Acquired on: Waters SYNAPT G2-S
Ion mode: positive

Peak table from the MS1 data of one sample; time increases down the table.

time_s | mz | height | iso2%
322 | 560.307 | 7.0e3 | -
322 | 544.264 | 6.2e3 | -
322 | 421.270 | 5.5e3 | -
322 | 644.374 | 5.0e3 | -
322 | 429.319 | 3.0e3 | -
322 | 271.241 | 2.7e3 | -
322 | 258.170 | 2.5e3 | -
322 | 261.037 | 2.2e3 | -
322 | 343.262 | 2.1e3 | -
322 | 702.297 | 2.0e3 | -
322 | 580.302 | 2.0e3 | -
322 | 526.254 | 1.9e3 | -
322 | 187.147 | 1.8e3 | -
322 | 436.157 | 1.6e3 | -
322 | 587.379 | 1.4e3 | -
322 | 648.322 | 1.3e3 | -
322 | 247.169 | 1.2e3 | -
322 | 194.117 | 9.5e2 | -
327 | 681.239 | 8.6e3 | -
327 | 441.238 | 7.4e3 | -
327 | 642.359 | 7.4e3 | -
327 | 155.010 | 6.6e3 | -
327 | 335.073 | 5.4e3 | -
327 | 464.279 | 4.4e3 | -
327 | 203.179 | 2.7e3 | -
327 | 504.271 | 1.8e3 | -
327 | 131.085 | 1.8e3 | -
327 | 301.214 | 1.4e3 | -
327 | 646.328 | 1.2e3 | -
327 | 584.265 | 1.2e3 | -
327 | 149.024 | 8.9e2 | -
327 | 237.196 | 8.7e2 | -
331 | 302.063 | 3.8e3 | -
331 | 318.226 | 3.4e3 | -
331 | 522.281 | 2.8e3 | -
331 | 387.252 | 2.7e3 | -
331 | 536.237 | 2.5e3 | -
331 | 640.343 | 2.5e3 | -
331 | 286.089 | 2.2e3 | -
331 | 314.091 | 1.8e3 | -
331 | 325.212 | 1.6e3 | -
331 | 369.241 | 1.6e3 | -
331 | 265.253 | 1.5e3 | -
331 | 265.154 | 1.3e3 | -
331 | 152.071 | 1.2e3 | -
331 | 207.032 | 1.1e3 | -
331 | 652.409 | 6.9e2 | -
335 | 208.169 | 8.6e3 | -
335 | 721.503 | 4.8e3 | -
335 | 601.275 | 4.6e3 | -
335 | 327.288 | 3.0e3 | -
335 | 323.196 | 2.9e3 | -
335 | 263.139 | 2.9e3 | -
335 | 258.279 | 2.6e3 | -
335 | 359.258 | 2.2e3 | -
335 | 439.289 | 1.6e3 | -
335 | 181.170 | 1.5e3 | -
335 | 172.058 | 1.4e3 | -
335 | 752.232 | 1.2e3 | -
335 | 371.226 | 1.2e3 | -
335 | 170.165 | 1.2e3 | -
335 | 111.092 | 1.1e3 | -
335 | 135.092 | 1.0e3 | -
335 | 503.296 | 9.8e2 | -
335 | 564.356 | 9.2e2 | -
335 | 204.113 | 8.8e2 | -
339 | 633.355 | 5.6e3 | -
339 | 579.291 | 5.4e3 | -
339 | 561.280 | 5.0e3 | -
339 | 374.253 | 3.7e3 | -
339 | 230.248 | 3.7e3 | -
339 | 685.387 | 2.6e3 | -
339 | 249.134 | 2.5e3 | -
339 | 762.217 | 2.4e3 | -
339 | 280.096 | 2.3e3 | -
339 | 322.212 | 2.0e3 | -
339 | 326.377 | 2.0e3 | -
339 | 224.128 | 1.6e3 | -
339 | 184.180 | 1.5e3 | -
339 | 327.199 | 1.4e3 | -
339 | 133.086 | 1.2e3 | -
339 | 285.334 | 1.2e3 | -
339 | 184.169 | 1.2e3 | -
339 | 226.144 | 9.4e2 | -
339 | 170.129 | 9.3e2 | -
343 | 125.108 | 4.4e3 | -
343 | 635.255 | 4.0e3 | -
343 | 118.086 | 3.6e3 | -
343 | 319.175 | 2.8e3 | -
343 | 346.309 | 1.1e3 | -
343 | 369.383 | 8.7e2 | -
343 | 310.220 | 7.3e2 | -
343 | 495.260 | 6.0e2 | -
348 | 302.218 | 2.7e3 | -
348 | 166.086 | 2.7e3 | -
348 | 161.108 | 2.2e3 | -
348 | 313.215 | 1.6e3 | -
348 | 521.174 | 1.2e3 | -
348 | 112.896 | 1.2e3 | -
348 | 125.071 | 1.2e3 | -
348 | 255.172 | 1.2e3 | -
348 | 371.227 | 9.6e2 | -
348 | 213.124 | 8.2e2 | -
352 | 187.096 | 6.8e3 | -
352 | 116.071 | 4.7e3 | -
352 | 426.320 | 4.4e3 | -
352 | 505.207 | 4.2e3 | -
352 | 679.409 | 4.0e3 | -
352 | 245.153 | 3.4e3 | -
352 | 543.164 | 2.7e3 | -
352 | 160.134 | 2.7e3 | -
352 | 273.184 | 2.2e3 | -
352 | 311.257 | 2.1e3 | -
352 | 149.060 | 2.1e3 | -
352 | 259.168 | 1.9e3 | -
352 | 261.185 | 1.9e3 | -
352 | 399.259 | 1.3e3 | -
352 | 489.316 | 1.2e3 | -
352 | 212.237 | 1.2e3 | -
352 | 489.233 | 1.1e3 | -
352 | 118.065 | 9.0e2 | -
352 | 241.157 | 8.8e2 | -
352 | 613.180 | 8.0e2 | -
352 | 477.245 | 7.8e2 | -
357 | 361.365 | 3.0e3 | -
357 | 516.244 | 1.9e3 | -
357 | 507.261 | 1.2e3 | -
357 | 287.198 | 1.0e3 | -
357 | 462.393 | 9.3e2 | -
357 | 439.194 | 8.9e2 | -
357 | 781.145 | 8.4e2 | -
357 | 285.123 | 7.4e2 | -
360 | 393.239 | 3.3e3 | -
360 | 422.123 | 3.0e3 | -
360 | 751.231 | 2.8e3 | -
360 | 384.168 | 2.5e3 | -
360 | 309.217 | 2.5e3 | -
360 | 671.404 | 2.3e3 | -
360 | 689.330 | 1.8e3 | -
360 | 124.024 | 1.8e3 | -
360 | 321.131 | 1.7e3 | -
360 | 341.247 | 1.6e3 | -
360 | 365.157 | 1.4e3 | -
360 | 453.208 | 1.2e3 | -
360 | 806.573 | 1.2e3 | -
360 | 304.174 | 1.1e3 | -
360 | 182.190 | 9.5e2 | -
360 | 429.262 | 9.3e2 | -
360 | 496.309 | 9.3e2 | -
360 | 430.388 | 8.3e2 | -
360 | 286.310 | 8.1e2 | -
364 | 246.124 | 7.0e3 | -
364 | 229.155 | 5.7e3 | -
364 | 266.138 | 3.2e3 | -
364 | 570.247 | 2.6e3 | -
364 | 338.189 | 2.3e3 | -
364 | 251.137 | 1.7e3 | -
364 | 595.318 | 1.6e3 | -
364 | 409.183 | 1.6e3 | -
364 | 217.104 | 1.5e3 | -
364 | 592.227 | 1.4e3 | -
364 | 673.352 | 1.2e3 | -
364 | 780.149 | 9.6e2 | -
364 | 663.329 | 8.9e2 | -
364 | 445.292 | 7.4e2 | -
369 | 412.283 | 8.5e3 | -
369 | 626.312 | 7.5e3 | -
369 | 302.196 | 5.7e3 | -
369 | 625.360 | 5.0e3 | -
369 | 647.343 | 3.1e3 | -
369 | 127.123 | 2.8e3 | -
369 | 244.154 | 2.5e3 | -
369 | 132.102 | 1.6e3 | -
369 | 261.129 | 1.5e3 | -
369 | 277.105 | 1.3e3 | -
369 | 497.234 | 9.4e2 | -
369 | 155.117 | 9.2e2 | -
369 | 527.245 | 6.2e2 | -
372 | 508.301 | 8.2e3 | -
372 | 568.263 | 8.0e3 | -
372 | 106.050 | 6.6e3 | -
372 | 441.239 | 4.8e3 | -
372 | 564.267 | 4.5e3 | -
372 | 605.307 | 4.0e3 | -
372 | 311.237 | 3.7e3 | -
372 | 646.333 | 3.7e3 | -
372 | 465.238 | 3.2e3 | -
372 | 293.226 | 1.7e3 | -
372 | 629.307 | 1.7e3 | -
372 | 612.188 | 7.3e2 | -
372 | 271.202 | 6.9e2 | -
377 | 661.267 | 8.6e3 | 10
377 | 287.236 | 5.8e3 | -
377 | 681.239 | 5.7e3 | -
377 | 363.287 | 5.1e3 | -
377 | 697.213 | 3.7e3 | -
377 | 677.244 | 3.6e3 | -
377 | 544.265 | 3.5e3 | -
377 | 317.063 | 3.2e3 | -
377 | 335.073 | 2.8e3 | -
